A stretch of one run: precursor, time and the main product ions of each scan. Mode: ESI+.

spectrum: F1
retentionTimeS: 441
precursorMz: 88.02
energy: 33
msms:
  86.91: 73
  87.91: 1000

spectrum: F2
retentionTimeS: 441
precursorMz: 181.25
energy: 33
msms:
  132.93: 571
  133.96: 1000
  135.03: 378
  135.97: 43
  161.85: 59
  162.97: 187
  164.01: 41

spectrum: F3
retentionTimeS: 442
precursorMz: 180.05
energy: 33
msms:
  132.09: 110
  133.03: 855
  134.06: 1000
  135.01: 301
  150.84: 100
  152.04: 52
  160.96: 226
  161.98: 329
  163.00: 948
  180.06: 52

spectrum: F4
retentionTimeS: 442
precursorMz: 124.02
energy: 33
msms:
  67.83: 90
  106.82: 1000
  123.94: 817

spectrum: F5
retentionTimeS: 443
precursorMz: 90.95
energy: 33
msms:
  72.95: 78
  90.94: 1000

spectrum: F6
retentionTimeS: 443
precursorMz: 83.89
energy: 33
msms:
  83.83: 1000

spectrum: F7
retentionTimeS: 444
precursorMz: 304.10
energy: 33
msms:
  199.15: 230
  285.35: 42
  286.24: 112
  286.86: 1000

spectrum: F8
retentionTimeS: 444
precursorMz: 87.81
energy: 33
msms:
  86.94: 123
  87.90: 1000

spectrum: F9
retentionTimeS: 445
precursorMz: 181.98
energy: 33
msms:
  133.00: 487
  133.99: 1000
  135.03: 410
  136.03: 48
  161.91: 36
  163.21: 86
  163.95: 242

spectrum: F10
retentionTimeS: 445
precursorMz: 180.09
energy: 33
msms:
  132.04: 93
  132.98: 792
  134.01: 1000
  135.08: 228
  150.96: 39
  151.91: 37
  160.86: 114
  161.96: 193
  163.02: 750
  180.01: 32

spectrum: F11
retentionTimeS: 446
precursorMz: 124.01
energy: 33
msms:
  67.89: 88
  106.00: 67
  106.91: 1000
  123.94: 835

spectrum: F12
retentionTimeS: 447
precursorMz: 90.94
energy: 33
msms:
  62.89: 10
  71.90: 14
  73.03: 72
  90.91: 1000

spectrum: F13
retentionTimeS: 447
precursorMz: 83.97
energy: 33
msms:
  83.82: 1000

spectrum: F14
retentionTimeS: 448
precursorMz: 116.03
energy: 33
msms:
  83.85: 1000
  86.95: 42
  87.97: 43
  96.84: 107
  97.91: 42
  98.97: 35
  115.94: 725

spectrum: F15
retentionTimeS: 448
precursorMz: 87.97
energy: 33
msms:
  87.12: 115
  88.01: 1000

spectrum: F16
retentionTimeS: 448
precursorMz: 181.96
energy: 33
msms:
  132.94: 478
  133.98: 1000
  135.00: 417
  135.91: 51
  161.92: 33
  163.19: 81
  163.84: 193

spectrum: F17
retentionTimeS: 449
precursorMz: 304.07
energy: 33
msms:
  199.20: 174
  285.28: 36
  286.89: 1000

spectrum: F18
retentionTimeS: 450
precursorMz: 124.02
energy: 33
msms:
  67.91: 84
  106.84: 1000
  123.93: 793

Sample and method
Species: Nicotiana tabacum
This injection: material: leaf; method: LC-MS positive ion mode, Thermo LTQ; strain: White Burley
Project: M-CMV infected Nicotiana tabacum
